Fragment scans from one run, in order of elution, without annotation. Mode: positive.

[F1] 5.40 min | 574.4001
{"ms2": [[556.4141, 1000], [557.3651, 946], [565.2227, 799], [539.4062, 539], [574.4062, 534], [184.1360, 193], [555.5455, 188], [566.0346, 161], [538.3793, 157], [497.1649, 122], [444.3671, 110], [527.2472, 109], [507.4317, 95], [514.3749, 92]]}

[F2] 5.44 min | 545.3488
{"ms2": [[527.3699, 1000], [528.3292, 769], [510.3817, 580], [536.1769, 465], [325.1930, 268], [355.2184, 245], [419.1787, 237], [430.9602, 236], [487.4358, 228], [489.1970, 218], [415.3101, 217], [478.8018, 210], [538.6809, 200], [507.5262, 200]]}

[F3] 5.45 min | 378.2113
{"ms2": [[378.2124, 1000], [360.1686, 940], [361.1816, 770], [99.1319, 561], [248.1230, 405], [115.0811, 400], [157.0677, 369], [113.0451, 276], [123.1409, 237], [101.1310, 234], [343.2070, 218], [231.1538, 210], [141.1442, 187], [95.0818, 177]]}

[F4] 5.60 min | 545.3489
{"ms2": [[273.2925, 1000], [272.3383, 765], [528.3143, 264], [527.5134, 258], [274.2714, 170], [510.1231, 94], [489.3321, 86], [431.3847, 78], [485.3239, 71], [457.4395, 62], [317.2670, 60], [271.1267, 49], [438.1057, 46], [379.1233, 44]]}

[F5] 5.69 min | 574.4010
{"ms2": [[557.3510, 1000], [539.3951, 428], [556.3446, 369], [401.2878, 96], [521.2291, 78], [555.3309, 72], [487.4396, 68], [565.5988, 66], [481.2833, 53], [439.3680, 49], [499.3721, 47], [523.2773, 46], [452.7644, 45], [444.3835, 45]]}

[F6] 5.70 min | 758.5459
{"ms2": [[272.2578, 1000], [184.0730, 75], [100.0752, 52]]}

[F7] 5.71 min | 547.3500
{"ms2": [[168.0818, 1000], [133.0857, 991], [139.9157, 969], [360.1466, 866], [479.8357, 746], [117.8476, 681]]}

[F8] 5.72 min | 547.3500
{"ms2": [[529.3822, 1000], [530.3192, 690], [487.2924, 450], [528.6669, 362], [538.4854, 268], [417.2191, 210], [488.3609, 193], [511.3048, 160], [489.3595, 140], [512.3229, 115], [459.3557, 102], [503.3574, 83], [473.2806, 72], [447.3861, 70]]}

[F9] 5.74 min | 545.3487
{"ms2": [[527.5735, 1000], [528.4373, 773], [487.4581, 331], [499.3735, 240], [510.6620, 210], [526.4342, 199], [501.2607, 133], [339.3785, 125], [536.8693, 125], [224.1404, 121], [445.6764, 117], [415.3656, 108], [509.8038, 104], [205.1486, 102]]}

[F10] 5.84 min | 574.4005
{"ms2": [[556.4504, 1000], [557.3731, 947], [539.2996, 283], [555.6074, 106], [444.3886, 74], [497.3472, 70], [513.8314, 65], [521.5143, 55], [401.2314, 53], [416.4039, 48], [499.4057, 48], [529.3329, 47], [523.3691, 45], [267.2227, 42]]}

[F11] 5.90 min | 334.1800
{"ms2": [[317.2270, 1000], [316.2684, 693], [169.1060, 320], [101.1166, 316], [113.1220, 314], [171.0999, 312], [167.0610, 266], [109.0729, 224], [274.2261, 209], [115.0580, 196], [149.0605, 192], [299.3142, 187], [155.1839, 167], [99.0157, 165]]}

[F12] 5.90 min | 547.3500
{"ms2": [[547.3554, 1000], [133.0861, 779], [278.2186, 409], [103.0379, 308], [209.1199, 295], [531.9590, 236], [334.6925, 220], [237.2796, 216], [465.5621, 210], [129.9385, 201], [402.9209, 198], [142.9548, 185], [111.0560, 173], [392.2118, 171]]}

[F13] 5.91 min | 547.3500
{"ms2": [[547.3513, 1000], [538.1591, 766], [529.3724, 699], [530.3267, 629], [511.2974, 251], [512.3763, 201], [417.2039, 142], [538.8691, 123], [528.5740, 120], [487.4156, 116], [459.1855, 61], [475.3253, 48], [471.2497, 45], [489.1918, 43]]}

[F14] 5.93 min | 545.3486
{"ms2": [[527.5032, 1000], [528.3740, 321], [501.5205, 175], [510.3642, 155], [526.3244, 154], [415.3986, 145], [487.3778, 112], [189.1304, 102], [295.2086, 96], [500.5987, 92], [217.1734, 92], [169.0847, 92], [384.9128, 91], [514.3098, 90]]}

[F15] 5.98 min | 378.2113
{"ms2": [[360.2480, 1000], [99.0611, 779], [361.2504, 622], [97.0703, 551], [113.0674, 543], [115.0416, 529], [156.9928, 477], [111.0183, 378], [123.0753, 312], [248.1418, 292], [322.1809, 279], [141.0347, 272], [359.3347, 239], [318.1107, 172]]}

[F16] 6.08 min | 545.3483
{"ms2": [[527.4689, 1000], [526.4664, 229], [417.4209, 220], [341.1925, 193], [363.1119, 175], [303.3398, 173], [528.3434, 161], [294.1608, 152], [349.3275, 148], [536.9651, 133], [155.1628, 123], [386.2066, 113], [456.4394, 101], [501.2660, 98]]}

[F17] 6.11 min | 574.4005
{"ms2": [[557.3486, 1000], [481.2311, 558], [556.4014, 415], [539.2346, 313], [487.4044, 245], [555.6311, 127], [514.2869, 124], [339.2077, 106], [497.2399, 106], [181.0973, 99], [499.3859, 96], [436.8353, 95], [511.5224, 89], [299.2537, 86]]}

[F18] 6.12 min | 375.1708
{"ms2": [[319.1088, 1000], [375.1713, 590], [263.0464, 456]]}

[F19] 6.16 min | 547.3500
{"ms2": [[529.4003, 1000], [530.3991, 649], [487.4206, 339], [488.3900, 237], [417.1691, 204], [512.3253, 198], [528.4991, 160], [511.3842, 150], [489.4229, 135], [501.4442, 132], [539.0149, 122], [459.2945, 119], [538.3809, 113], [485.4473, 102]]}

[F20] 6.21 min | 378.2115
{"ms2": [[360.1996, 1000], [361.1912, 605], [97.1144, 486], [115.0520, 461], [99.0998, 410], [111.1245, 386], [157.0164, 339], [248.2031, 310], [123.0770, 294], [113.1128, 261], [101.0908, 232], [141.0764, 192], [359.3817, 184], [332.3232, 180]]}

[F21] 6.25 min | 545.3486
{"ms2": [[527.4188, 1000], [528.3718, 569], [510.2902, 230], [487.5282, 154], [371.1767, 117], [415.3405, 109], [485.3863, 102], [457.4080, 102], [484.4032, 96], [333.2679, 82], [295.1620, 72], [483.6956, 71], [536.3468, 71], [478.2295, 69]]}

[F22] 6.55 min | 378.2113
{"ms2": [[360.3408, 1000], [361.2307, 922], [115.1394, 677], [99.1101, 617], [96.9870, 491], [113.0819, 394], [123.0765, 364], [248.2076, 349], [101.1153, 337], [95.0656, 285], [157.0545, 283], [141.1149, 281], [318.2823, 234], [231.0804, 156]]}

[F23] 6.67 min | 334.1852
{"ms2": [[317.1384, 1000], [316.2122, 733], [171.1152, 351], [101.1128, 300], [97.0703, 282], [157.0138, 239], [109.1082, 237], [149.0910, 209], [113.0674, 208], [115.1071, 202], [215.1622, 191], [99.1043, 181], [169.2046, 172], [167.1185, 163]]}

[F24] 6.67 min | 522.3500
{"ms2": [[184.0729, 1000], [185.0765, 398], [186.0773, 254], [522.3506, 59], [504.3357, 42], [104.1066, 36]]}

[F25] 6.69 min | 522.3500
{"ms2": [[504.3637, 1000], [184.0624, 844], [185.0701, 356], [503.4460, 346], [186.0672, 208], [502.3617, 40], [505.0399, 28]]}

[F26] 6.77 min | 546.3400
{"ms2": [[184.0730, 1000], [104.1066, 422], [185.0766, 326], [546.3442, 315], [186.0773, 171], [105.1098, 120], [528.3337, 93], [527.3325, 73]]}

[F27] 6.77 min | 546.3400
{"ms2": [[527.4360, 1000], [528.3977, 451], [184.0982, 248], [185.0797, 65], [529.4109, 48], [526.5704, 26]]}

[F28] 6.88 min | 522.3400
{"ms2": [[184.0730, 1000], [104.1067, 420], [185.0767, 388], [186.0773, 238], [522.3449, 185], [105.1099, 143], [504.3346, 97], [339.2801, 21]]}

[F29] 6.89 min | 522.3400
{"ms2": [[504.3260, 1000], [503.3530, 262], [184.0447, 222], [185.0521, 83], [186.0751, 59], [502.3648, 41], [505.0266, 32]]}

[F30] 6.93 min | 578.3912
{"ms2": [[520.3524, 1000], [578.3871, 117], [561.3550, 104], [560.4095, 49], [519.1315, 43], [543.2125, 39], [405.0669, 37], [569.4403, 26], [559.4413, 21]]}

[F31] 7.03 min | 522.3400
{"ms2": [[184.0730, 1000], [104.1067, 447], [185.0766, 383], [186.0775, 280], [522.3458, 222], [105.1099, 131], [504.3350, 102], [461.2035, 100], [124.9998, 23]]}

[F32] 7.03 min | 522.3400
{"ms2": [[504.3561, 1000], [184.0813, 163], [185.0620, 76], [503.4529, 67], [461.2339, 60], [502.3832, 49], [186.0441, 44]]}

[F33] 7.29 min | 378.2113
{"ms2": [[360.3055, 1000], [361.2922, 800], [99.0756, 571], [157.1439, 454], [141.0724, 393], [97.0859, 378], [115.1140, 366], [248.2451, 365], [123.0746, 285], [111.0423, 263], [113.1103, 258], [101.1336, 206], [318.1709, 205], [342.3568, 168]]}

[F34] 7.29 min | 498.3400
{"ms2": [[184.0730, 1000], [185.0767, 415], [186.0776, 302], [480.3336, 42], [104.1065, 37]]}

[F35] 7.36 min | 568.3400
{"ms2": [[509.2626, 1000], [104.1067, 392], [568.3362, 199], [146.9816, 51]]}

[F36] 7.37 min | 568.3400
{"ms2": [[509.1971, 1000], [551.3690, 138], [550.3965, 99], [510.0754, 40], [533.2611, 26], [549.3877, 22]]}

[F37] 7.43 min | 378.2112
{"ms2": [[360.2018, 1000], [361.1649, 557], [99.0242, 422], [115.1023, 326], [97.0873, 307], [101.0541, 275], [123.1399, 254], [111.0458, 244], [248.0594, 243], [157.1386, 240], [113.1244, 192], [141.0984, 162], [95.0907, 157], [343.1832, 142]]}

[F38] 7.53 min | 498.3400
{"ms2": [[184.0729, 1000], [104.1066, 405], [185.0766, 360], [186.0772, 207], [498.3446, 197], [105.1098, 118], [480.3342, 70], [479.3321, 44]]}

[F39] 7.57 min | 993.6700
{"ms2": [[184.0732, 1000], [104.1068, 630], [497.3430, 612], [498.3452, 430], [496.3398, 406], [185.0769, 191], [105.1100, 121], [479.3320, 113], [478.3293, 77], [480.3348, 74], [186.0776, 69], [258.1099, 29], [124.9998, 26], [499.3478, 21]]}

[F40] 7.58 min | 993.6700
{"ms2": [[497.4155, 1000], [496.5064, 839], [600.5022, 484], [498.3295, 459], [601.4719, 275], [599.5292, 271], [479.3875, 164], [478.3875, 118], [511.4154, 80], [480.3570, 75], [510.4295, 59], [512.3892, 37]]}

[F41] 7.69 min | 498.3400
{"ms2": [[184.0730, 1000], [104.1066, 425], [185.0766, 406], [186.0774, 289], [498.3454, 168], [105.1099, 152], [480.3339, 99], [315.2793, 25], [106.1103, 21]]}

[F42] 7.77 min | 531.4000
{"ms2": [[184.0730, 1000], [104.1066, 420], [185.0767, 355], [186.0773, 228], [531.4041, 180], [105.1099, 132], [513.3942, 105], [512.3923, 35]]}

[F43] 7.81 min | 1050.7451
{"ms2": [[184.0731, 1000], [104.1067, 569], [522.3552, 480], [529.3984, 473], [511.3878, 94], [504.3443, 89], [523.3580, 86], [530.4019, 78], [258.1098, 34], [185.0767, 27], [124.9997, 26]]}

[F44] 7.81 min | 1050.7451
{"ms2": [[522.3875, 1000], [529.4230, 972], [625.4729, 431], [632.5382, 405], [504.3716, 164], [511.4235, 155], [528.7333, 87], [543.4422, 77], [536.3903, 74], [631.7327, 33], [991.7744, 26], [523.4195, 21], [530.1072, 20]]}

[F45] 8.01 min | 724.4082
{"ms2": [[706.5214, 1000], [707.3796, 999], [689.4149, 557], [715.9583, 483], [594.3114, 405], [665.4894, 400], [663.4122, 393], [666.5425, 387], [647.3157, 363], [535.5054, 285], [638.4592, 269], [518.0319, 244], [621.2712, 230], [671.3903, 225]]}

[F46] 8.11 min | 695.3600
{"ms2": [[677.5141, 1000], [635.3990, 787], [678.4969, 730], [184.0658, 653], [565.3745, 526], [634.5141, 372], [451.3072, 349], [651.3890, 346], [591.4603, 309], [637.5681, 309], [337.2581, 299], [676.6646, 297], [509.2818, 281], [307.3130, 279]]}

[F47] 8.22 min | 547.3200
{"ms2": [[529.4298, 1000], [530.3007, 492], [487.2641, 289], [528.6356, 285], [417.2414, 193], [511.4148, 128], [459.3849, 127], [489.4760, 108], [538.6049, 88], [485.4935, 87], [503.4590, 84], [473.4568, 73], [512.3575, 71], [443.3218, 70]]}

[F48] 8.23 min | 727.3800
{"ms2": [[669.3300, 1000], [727.3837, 356], [613.2681, 309], [369.1824, 88], [557.2071, 37]]}

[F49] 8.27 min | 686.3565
{"ms2": [[669.4573, 1000], [668.4399, 117], [651.5427, 44], [386.2751, 34], [628.4314, 31], [626.3503, 27], [401.3713, 23], [627.3953, 21]]}

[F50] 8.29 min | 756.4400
{"ms2": [[669.3309, 1000], [613.2668, 344], [184.0725, 170], [133.0857, 141], [756.4334, 137], [369.1808, 104], [476.8688, 66], [104.1068, 47], [177.1110, 47], [557.2098, 43], [431.3908, 40], [666.8351, 39], [520.5600, 37], [732.2791, 36]]}

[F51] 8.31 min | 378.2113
{"ms2": [[319.1790, 1000], [378.2132, 777], [360.2872, 409], [361.1677, 334], [115.0944, 200], [99.0474, 172], [141.1150, 138], [318.2302, 138], [157.0616, 137], [111.1360, 131], [113.1176, 126], [248.1515, 109], [155.0356, 87], [123.0849, 86]]}

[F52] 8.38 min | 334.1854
{"ms2": [[316.3318, 1000], [317.1696, 934], [113.1377, 458], [171.1548, 452], [101.1335, 404], [99.0904, 282], [169.1617, 277], [157.1242, 238], [149.0826, 229], [115.1366, 207], [123.0362, 190], [215.1697, 184], [299.3017, 178], [141.1143, 174]]}

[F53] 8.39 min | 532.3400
{"ms2": [[473.3180, 1000], [515.3564, 170], [514.5853, 106], [497.3173, 67], [472.1570, 34], [455.2815, 25], [474.3122, 24], [359.2547, 22], [513.5282, 21]]}

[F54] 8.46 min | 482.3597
{"ms2": [[465.3449, 1000], [482.3551, 820], [464.3383, 332], [104.0638, 306], [421.3772, 121], [283.2631, 103], [422.2986, 78], [463.4514, 71], [401.2174, 54], [423.3871, 52], [447.3671, 42], [446.1130, 40], [325.2314, 38], [351.2604, 34]]}

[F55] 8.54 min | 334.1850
{"ms2": [[317.1106, 1000], [316.2127, 834], [171.1483, 357], [97.1166, 287], [101.0816, 280], [115.1456, 240], [169.1310, 229], [299.1944, 203], [113.1187, 188], [274.0038, 183], [109.1464, 179], [99.0865, 173], [157.0895, 166], [149.1158, 162]]}

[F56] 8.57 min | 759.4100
{"ms2": [[401.2074, 1000], [701.3561, 405], [184.0729, 182], [245.0933, 106], [241.0615, 60], [371.1970, 57], [123.0412, 36], [185.0768, 31], [281.0509, 27], [283.2617, 25], [195.0985, 24], [284.2665, 22], [301.1548, 21], [181.0832, 21]]}

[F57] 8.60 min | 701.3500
{"ms2": [[401.2081, 1000], [245.0935, 218], [241.0623, 130], [701.3566, 79], [189.0311, 48], [371.1979, 34], [301.1562, 34]]}

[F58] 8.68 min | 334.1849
{"ms2": [[317.1826, 1000], [316.2868, 748], [97.0784, 339], [157.0465, 267], [169.1502, 265], [101.1213, 259], [171.1924, 248], [149.1497, 246], [299.2694, 227], [113.0645, 196], [167.1232, 194], [115.0853, 177], [274.2081, 173], [99.0573, 148]]}

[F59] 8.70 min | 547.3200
{"ms2": [[487.3352, 1000], [488.3430, 579], [529.4461, 382], [530.3212, 164], [528.5354, 100], [417.2557, 97], [489.3252, 73], [512.2962, 41], [459.4897, 39], [511.3100, 34], [485.4893, 30], [473.4186, 27], [329.2552, 27], [433.2843, 24]]}

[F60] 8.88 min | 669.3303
{"ms2": [[369.1819, 1000], [613.2684, 917], [557.2059, 552], [669.3304, 411], [313.1195, 314], [181.0258, 178], [283.1091, 118], [245.0935, 76], [501.1432, 41], [383.1973, 35], [189.0309, 33], [339.1717, 31], [227.0467, 30], [353.1871, 26]]}

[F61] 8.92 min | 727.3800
{"ms2": [[597.3344, 1000], [709.5291, 939], [669.4897, 686], [667.4927, 470], [651.4407, 452], [367.2208, 390], [483.2737, 365], [524.9962, 357], [639.4033, 317], [407.2733, 311], [710.5956, 302], [425.2690, 292], [509.2762, 290], [383.2870, 287]]}

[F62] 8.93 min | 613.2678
{"ms2": [[313.1195, 1000], [557.2058, 825], [613.2681, 366], [369.1819, 260], [283.1092, 131], [501.1430, 85], [245.0935, 80], [181.0258, 66], [227.0465, 46], [189.0309, 41], [327.1354, 28], [297.1251, 28], [257.0567, 22], [239.0470, 21]]}

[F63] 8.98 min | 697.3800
{"ms2": [[680.5181, 1000], [679.5374, 988], [309.2430, 343], [567.3512, 335], [639.4238, 330], [609.4352, 202], [637.3922, 190], [678.8822, 168], [655.4058, 146], [411.3152, 118], [453.3169, 116], [353.3175, 106], [451.2606, 103], [325.2815, 99]]}

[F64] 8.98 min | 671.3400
{"ms2": [[671.3364, 1000], [615.2739, 847], [614.2703, 370], [370.1852, 328], [559.2105, 211], [369.1814, 205], [371.1879, 202], [558.2084, 148], [314.1230, 58], [313.1177, 44], [283.1097, 28], [181.0260, 28], [315.1230, 27], [613.2745, 23]]}

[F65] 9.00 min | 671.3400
{"ms2": [[615.3011, 1000], [614.3234, 307], [593.3633, 251], [653.4700, 158], [639.3578, 129], [654.6046, 118], [575.4388, 114], [621.3237, 68], [559.3273, 56], [613.3440, 47], [541.4124, 37], [370.1815, 35], [583.3652, 32], [611.3542, 29]]}

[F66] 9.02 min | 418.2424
{"ms2": [[401.3510, 1000], [402.3286, 279], [363.3088, 215], [359.3062, 138], [361.2522, 129], [275.2448, 106], [377.3333, 90], [383.2484, 86], [373.4522, 78], [384.3502, 75], [123.1546, 68], [331.3730, 66], [400.3943, 66], [263.1745, 62]]}

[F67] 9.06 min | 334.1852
{"ms2": [[317.1364, 1000], [316.2008, 766], [169.0935, 277], [97.0615, 260], [98.9991, 259], [101.0903, 226], [109.0465, 223], [170.9370, 199], [113.0566, 198], [299.1029, 158], [157.1220, 138], [123.0948, 136], [276.1554, 134], [125.0087, 128]]}

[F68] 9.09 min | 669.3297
{"ms2": [[613.2779, 1000], [637.5229, 98], [651.4691, 67], [557.2529, 58], [369.2141, 52], [609.3411, 49], [539.3453, 45], [611.3947, 41], [581.3869, 41], [524.4348, 38], [311.2001, 26], [425.3134, 24], [593.3698, 23], [381.2341, 23]]}

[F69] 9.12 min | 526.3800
{"ms2": [[184.0730, 1000], [104.1066, 383], [185.0766, 355], [526.3762, 228], [186.0773, 195], [105.1099, 126], [508.3659, 94], [507.3628, 52]]}

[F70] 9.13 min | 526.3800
{"ms2": [[507.4010, 1000], [508.3344, 317], [184.0833, 216], [185.0695, 62]]}

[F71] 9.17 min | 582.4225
{"ms2": [[283.2622, 1000], [104.1062, 164], [526.2602, 162], [316.9542, 64], [112.0987, 61], [349.1057, 61], [567.6394, 60], [582.4178, 60], [183.1143, 60], [517.4886, 59], [265.2784, 52], [217.8538, 50], [251.0460, 50], [168.2055, 47]]}

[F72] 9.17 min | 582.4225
{"ms2": [[524.3939, 1000], [565.4688, 229], [564.4100, 58], [526.2685, 56], [283.2247, 46], [283.9617, 29], [552.3269, 25], [547.4742, 22]]}

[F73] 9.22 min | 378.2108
{"ms2": [[360.3314, 1000], [361.2927, 839], [99.1066, 593], [115.0560, 512], [157.1702, 430], [97.0930, 390], [113.0931, 337], [101.1181, 301], [359.3449, 289], [141.1763, 271], [123.0361, 270], [248.2246, 262], [111.0721, 184], [369.4159, 178]]}

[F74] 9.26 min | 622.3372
{"ms2": [[562.3530, 1000], [604.4688, 390], [563.3771, 195], [605.3397, 154], [506.2751, 147], [603.5089, 135], [613.1029, 93], [503.2976, 90], [561.5586, 81], [587.4160, 65], [184.0855, 61], [564.4158, 61], [481.4911, 59], [518.9662, 49]]}

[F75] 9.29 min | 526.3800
{"ms2": [[184.0730, 1000], [104.1066, 452], [185.0766, 375], [526.3768, 286], [186.0774, 255], [105.1098, 144], [508.3658, 138], [283.2617, 21], [343.3115, 21], [298.1290, 21]]}

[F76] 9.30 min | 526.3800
{"ms2": [[508.3755, 1000], [507.4235, 256], [184.0629, 198], [185.0580, 77], [509.3698, 50], [186.0806, 41], [506.3570, 40]]}

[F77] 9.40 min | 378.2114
{"ms2": [[360.3160, 1000], [361.2328, 814], [99.0433, 442], [156.9713, 439], [97.0260, 371], [111.0888, 302], [115.0594, 291], [141.1445, 258], [113.1186, 244], [318.1662, 224], [123.0290, 216], [359.3849, 208], [343.1913, 190], [101.1054, 185]]}

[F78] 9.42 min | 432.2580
{"ms2": [[415.2565, 1000], [416.1935, 468], [373.2222, 153], [321.0670, 109], [345.1399, 90], [387.3705, 88], [397.3240, 88], [375.2405, 72], [401.3969, 51], [123.0882, 50], [261.1815, 49], [405.4217, 47], [333.2611, 47], [127.1541, 47]]}

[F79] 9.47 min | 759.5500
{"ms2": [[741.5921, 1000], [637.5443, 893], [669.4892, 836], [629.4747, 711], [699.5244, 437], [504.0652, 420], [701.5361, 377], [619.5388, 310], [671.6434, 279], [425.3141, 254], [281.1257, 248], [184.0910, 238], [502.9811, 234], [698.5753, 220]]}

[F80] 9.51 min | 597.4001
{"ms2": [[579.4269, 1000], [219.1624, 960], [537.3350, 484], [580.3905, 469], [467.3196, 398], [539.2814, 325], [509.3208, 318], [351.2847, 214], [523.2227, 199], [353.2335, 169], [493.2349, 157], [553.2244, 156], [293.2107, 153], [253.1259, 153]]}

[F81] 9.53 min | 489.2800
{"ms2": [[471.3008, 1000], [472.2663, 479], [480.8012, 469], [429.1547, 194], [431.2798, 135], [453.2581, 117], [454.3699, 116], [401.2154, 88], [445.5016, 78], [443.3596, 71], [357.2398, 71], [457.3258, 65], [359.1982, 58], [329.2455, 58]]}

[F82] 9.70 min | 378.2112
{"ms2": [[360.3293, 1000], [361.1713, 876], [98.9962, 546], [97.1006, 425], [115.0932, 393], [157.1140, 344], [141.0985, 335], [248.1806, 318], [113.0717, 299], [111.1380, 232], [343.2290, 189], [95.1118, 183], [359.3164, 132], [155.1617, 118]]}

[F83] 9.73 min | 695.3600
{"ms2": [[635.4137, 1000], [677.5192, 965], [637.3788, 464], [565.3383, 412], [659.3801, 376], [507.4072, 319], [607.4377, 301], [621.3696, 273], [676.6507, 249], [437.0348, 238], [678.5276, 236], [451.2516, 231], [393.1949, 227], [509.3336, 223]]}

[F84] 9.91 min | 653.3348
{"ms2": [[369.1817, 1000], [447.1686, 338], [181.0257, 228], [653.3381, 211], [597.2740, 103], [597.2187, 82], [621.3093, 63], [541.1631, 40], [353.1874, 36], [267.1504, 34], [391.1073, 28], [147.1165, 28], [367.2026, 21], [311.1394, 21]]}

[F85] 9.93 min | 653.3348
{"ms2": [[369.2182, 1000], [447.2083, 278], [597.3348, 273], [369.9556, 32], [621.3467, 23], [596.5203, 22], [636.4270, 20]]}

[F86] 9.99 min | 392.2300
{"ms2": [[375.1645, 1000], [374.2661, 986], [357.2242, 471], [148.9930, 313], [113.0514, 276], [280.1946, 254], [157.0924, 239], [99.0404, 232], [373.4118, 186], [384.1487, 182], [150.0405, 172], [262.1085, 169], [115.0919, 160], [332.2448, 154]]}

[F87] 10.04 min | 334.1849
{"ms2": [[317.1353, 1000], [316.2524, 633], [101.0525, 434], [171.1631, 386], [98.9979, 256], [108.9975, 226], [157.1348, 222], [149.1815, 213], [113.1210, 211], [299.1486, 195], [215.1977, 183], [167.1351, 179], [123.0947, 168], [115.1347, 153]]}

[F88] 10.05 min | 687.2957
{"ms2": [[631.2355, 1000], [575.1725, 829], [387.1487, 772], [331.0865, 294], [198.9923, 266], [632.2391, 255], [687.2977, 228], [576.1758, 175], [519.1101, 165], [388.1521, 113], [633.2346, 67], [577.1707, 50], [389.1459, 41], [239.0472, 34]]}

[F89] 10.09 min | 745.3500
{"ms2": [[687.3936, 1000], [727.6680, 113], [685.4917, 50], [728.6318, 49], [615.4493, 39], [727.0223, 30]]}

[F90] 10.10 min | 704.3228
{"ms2": [[687.2769, 1000], [695.2953, 571], [696.0397, 136], [569.1760, 29]]}

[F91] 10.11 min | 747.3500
{"ms2": [[689.4080, 1000], [688.4134, 292], [729.6764, 185], [687.4164, 158], [617.4022, 98], [738.9440, 80], [730.6890, 75], [728.8967, 73], [503.4623, 25], [711.2620, 24], [501.4197, 23], [309.2202, 23], [547.3892, 21], [673.4427, 21]]}

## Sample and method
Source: Homo sapiens
Instrument: LTQ Velos ETD
Sample: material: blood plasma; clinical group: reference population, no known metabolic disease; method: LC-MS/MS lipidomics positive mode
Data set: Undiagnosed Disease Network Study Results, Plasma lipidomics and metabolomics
